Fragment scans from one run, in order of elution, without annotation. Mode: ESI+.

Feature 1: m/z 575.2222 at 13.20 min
	80.9502 | 5
	185.8878 | 9
	196.8628 | 7
	214.0026 | 6
	216.9208 | 7
	226.9470 | 10
	233.0566 | 6
	235.0940 | 8
	252.8775 | 5
	254.8351 | 5
	254.8819 | 6
	261.1069 | 40
	267.1586 | 6
	300.8997 | 5
	301.2037 | 5
	307.0709 | 7
	318.1266 | 6
	337.1017 | 100
	337.2505 | 8
	338.1043 | 9
	344.7850 | 6
	365.1341 | 61
	366.1382 | 31
	402.7314 | 5
	405.2306 | 7
	410.7774 | 5
	493.7797 | 5
	572.4556 | 5

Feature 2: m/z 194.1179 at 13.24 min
	91.0515 | 5
	96.0667 | 10
	105.0713 | 11
	107.0501 | 100
	121.0895 | 7
	124.0870 | 18
	133.0707 | 8
	149.1064 | 7

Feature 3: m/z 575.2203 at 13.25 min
	135.0034 | 5
	151.0541 | 7
	164.9187 | 8
	189.1559 | 9
	225.0390 | 4
	226.9480 | 4
	233.0948 | 5
	235.0973 | 7
	243.1028 | 5
	259.1093 | 6
	260.0930 | 7
	261.1079 | 45
	262.1078 | 16
	263.1078 | 5
	297.2791 | 4
	302.9845 | 6
	322.8814 | 5
	337.1036 | 100
	337.3008 | 9
	338.1089 | 25
	339.1139 | 6
	346.7891 | 5
	365.1362 | 62
	366.1357 | 24
	369.2092 | 9
	556.4508 | 7
	572.2909 | 9

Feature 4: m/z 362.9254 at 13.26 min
	90.9754 | 20
	105.0332 | 100
	106.0373 | 7
	135.1143 | 6
	148.0862 | 9
	158.9359 | 5
	158.9626 | 13
	163.0750 | 20
	164.0814 | 4
	164.9232 | 5
	187.0848 | 8
	243.0874 | 5
	259.1054 | 5
	288.1393 | 6
	318.1549 | 6
	319.1866 | 7
	320.1550 | 5
	361.1892 | 11

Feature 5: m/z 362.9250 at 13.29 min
	77.0412 | 7
	90.9762 | 4
	105.0337 | 100
	105.0653 | 3
	106.0371 | 11
	107.0383 | 3
	123.0486 | 5
	134.0634 | 4
	159.0259 | 5
	163.0778 | 25
	188.0925 | 5
	192.1219 | 4
	216.1152 | 3
	221.0723 | 3
	238.1113 | 4
	265.1088 | 4
	277.1213 | 4
	294.1837 | 5
	317.1379 | 4
	321.1541 | 3
	331.0974 | 4
	361.1748 | 4

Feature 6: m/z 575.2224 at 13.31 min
	167.0075 | 3
	226.9482 | 4
	233.0772 | 5
	259.0904 | 4
	260.1281 | 3
	260.8802 | 3
	261.1075 | 45
	262.1138 | 9
	265.1452 | 3
	265.1691 | 2
	324.1271 | 2
	337.1031 | 100
	337.1957 | 3
	338.1052 | 16
	339.1099 | 2
	365.1337 | 52
	366.1351 | 8
	509.1865 | 2

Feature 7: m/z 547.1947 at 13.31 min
	233.0768 | 16
	234.0852 | 3
	235.0945 | 2
	337.1034 | 100
	338.1062 | 21
	338.2569 | 2
	479.8334 | 2

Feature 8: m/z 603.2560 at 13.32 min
	124.9412 | 6
	125.0782 | 8
	158.9630 | 7
	162.9951 | 6
	261.1077 | 55
	332.8160 | 8
	337.1103 | 16
	365.1336 | 100
	366.1354 | 23
	367.1440 | 8
	374.8260 | 7
	422.8226 | 5
	575.3516 | 5

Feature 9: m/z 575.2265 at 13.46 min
	126.1535 | 6
	133.0282 | 5
	202.1049 | 5
	232.9200 | 4
	243.0971 | 4
	245.1339 | 4
	250.9490 | 5
	253.1089 | 5
	259.0978 | 5
	261.1096 | 53
	262.1104 | 6
	310.9785 | 4
	320.8188 | 4
	323.0804 | 9
	337.1045 | 100
	338.1086 | 23
	338.9930 | 4
	339.1104 | 10
	365.1371 | 54
	366.1352 | 17
	367.1339 | 5
	380.8989 | 4
	386.8451 | 4
	392.8474 | 4
	395.3643 | 4
	399.1086 | 5
	486.9837 | 5
	549.1535 | 4

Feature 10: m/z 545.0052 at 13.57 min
	105.0338 | 4
	215.0187 | 12
	224.8420 | 5
	227.0334 | 4
	233.0483 | 4
	233.0780 | 20
	234.0802 | 5
	285.0674 | 5
	298.9701 | 4
	336.8045 | 7
	337.1034 | 100
	338.1053 | 27
	386.8532 | 4
	396.7151 | 6
	397.6663 | 5
	399.0733 | 28
	400.0829 | 5
	417.0896 | 10
	418.2952 | 4
	428.2470 | 5
	435.0205 | 4
	440.7737 | 4
	458.7189 | 5
	469.7725 | 4
	474.2761 | 4
	484.9583 | 4
	499.0074 | 6
	512.2795 | 5

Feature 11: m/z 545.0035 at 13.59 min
	105.0358 | 4
	106.9026 | 3
	149.0588 | 5
	180.0013 | 3
	215.0208 | 9
	222.9436 | 4
	227.9380 | 3
	233.0793 | 8
	234.0836 | 4
	249.9047 | 5
	267.0475 | 7
	285.0649 | 5
	337.1048 | 100
	338.0989 | 22
	350.8231 | 5
	355.1025 | 4
	355.1806 | 4
	358.7506 | 4
	359.0276 | 4
	359.3276 | 4
	392.7868 | 4
	399.0695 | 23
	400.0873 | 7
	404.9646 | 3
	417.0762 | 7
	418.0946 | 5
	441.1303 | 4
	451.2495 | 5

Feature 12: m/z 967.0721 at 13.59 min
	256.0024 | 10
	337.1010 | 13
	338.1074 | 7
	365.0898 | 6
	554.8560 | 5
	684.6546 | 6
	789.9782 | 6
	846.5886 | 6
	849.2636 | 7
	862.7566 | 6
	873.4996 | 10
	899.4901 | 10
	901.1736 | 12
	922.0091 | 100
	923.0068 | 6
	923.0485 | 11
	925.1822 | 5

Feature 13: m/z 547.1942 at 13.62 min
	115.9622 | 2
	133.9702 | 8
	151.9778 | 2
	185.9520 | 3
	195.0620 | 2
	203.0840 | 3
	210.9184 | 3
	233.0782 | 16
	278.8825 | 2
	337.1032 | 100
	338.1073 | 16
	340.8749 | 2
	368.7756 | 2
	371.0761 | 2
	372.9636 | 2
	380.7842 | 2
	389.3105 | 3
	390.1086 | 3
	392.9435 | 3
	398.8790 | 2
	399.0736 | 5
	412.7236 | 2
	417.0939 | 3
	418.0972 | 2
	431.2951 | 3
	502.7504 | 2

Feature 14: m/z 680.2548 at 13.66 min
	337.1023 | 53
	338.1086 | 11
	365.1342 | 100
	366.1378 | 27
	367.1395 | 2

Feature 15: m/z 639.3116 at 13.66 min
	105.0267 | 5
	198.9359 | 6
	295.1110 | 6
	325.1980 | 100
	326.2036 | 24
	327.2046 | 6
	337.1022 | 77
	337.7207 | 5
	338.1025 | 24
	366.8726 | 5
	395.8862 | 6
	396.7932 | 6
	418.9783 | 5
	438.7259 | 5
	459.1176 | 7
	512.7088 | 8
	528.0664 | 5
	554.6597 | 7
	584.6359 | 6
	599.7245 | 6

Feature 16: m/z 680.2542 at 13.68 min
	337.1051 | 54
	338.1057 | 11
	365.1342 | 100
	366.1374 | 20
	367.1438 | 3

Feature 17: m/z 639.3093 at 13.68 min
	105.0307 | 6
	149.0564 | 5
	244.1035 | 3
	281.0742 | 4
	317.0013 | 5
	325.1971 | 81
	326.2007 | 10
	337.1049 | 100
	337.2051 | 3
	337.3235 | 7
	338.1130 | 10
	339.1067 | 3
	344.7980 | 4
	386.7913 | 5
	399.2283 | 4
	428.8420 | 5
	444.7069 | 4
	509.8480 | 5
	562.7370 | 4
	578.6729 | 4
	591.3007 | 6

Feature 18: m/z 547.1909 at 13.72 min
	151.9808 | 3
	189.0389 | 2
	215.0320 | 2
	233.0785 | 17
	293.0604 | 2
	322.2063 | 3
	337.1045 | 100
	338.1049 | 25
	339.1064 | 4
	375.0079 | 2
	396.7581 | 3
	399.0698 | 7
	415.8137 | 2
	417.7944 | 2
	418.0925 | 3
	438.0304 | 2
	456.7548 | 2
	470.0522 | 2
	489.2910 | 2

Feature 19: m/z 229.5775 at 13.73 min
	87.9513 | 7
	97.9930 | 7
	100.9519 | 8
	101.9647 | 8
	105.0338 | 100
	113.9667 | 9
	115.9661 | 9
	123.0793 | 8
	131.9489 | 6
	132.9814 | 7
	134.9574 | 7
	142.0335 | 9
	148.0895 | 8
	149.0597 | 52
	149.0856 | 11
	150.9133 | 6
	156.9758 | 7
	159.8502 | 6
	165.9806 | 8
	166.0014 | 10
	172.9581 | 7
	173.0170 | 7
	179.0062 | 6
	179.0239 | 7
	197.0169 | 8
	210.8437 | 6
	215.0241 | 21
	221.9166 | 7

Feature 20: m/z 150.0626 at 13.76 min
	90.9049 | 6
	95.0503 | 9
	105.0340 | 100
	106.0389 | 8
	108.1359 | 8
	134.0973 | 11
	135.1043 | 23
	136.1078 | 13
	150.0620 | 6

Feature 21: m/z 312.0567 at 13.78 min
	46.9761 | 4
	77.0408 | 4
	90.9987 | 3
	96.9464 | 4
	99.9459 | 3
	105.0336 | 100
	105.0558 | 13
	131.0590 | 4
	137.0602 | 4
	146.9737 | 6
	149.0584 | 83
	149.1320 | 4
	179.0005 | 3
	192.8731 | 4
	197.0486 | 3
	199.8628 | 3
	200.9905 | 4
	205.0423 | 5
	215.0245 | 6
	223.8755 | 4
	254.8602 | 6
	282.8385 | 4
	292.9185 | 4
	301.7879 | 3

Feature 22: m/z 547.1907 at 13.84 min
	233.0803 | 11
	337.1046 | 100
	338.1059 | 19
	460.8323 | 3

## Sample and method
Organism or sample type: Homo sapiens
Mass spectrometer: maXis
Study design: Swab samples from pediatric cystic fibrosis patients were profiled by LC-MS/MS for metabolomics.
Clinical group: pediatric cystic fibrosis
Method: maXis LC-MS/MS
Data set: Pediatric CF samples
MassIVE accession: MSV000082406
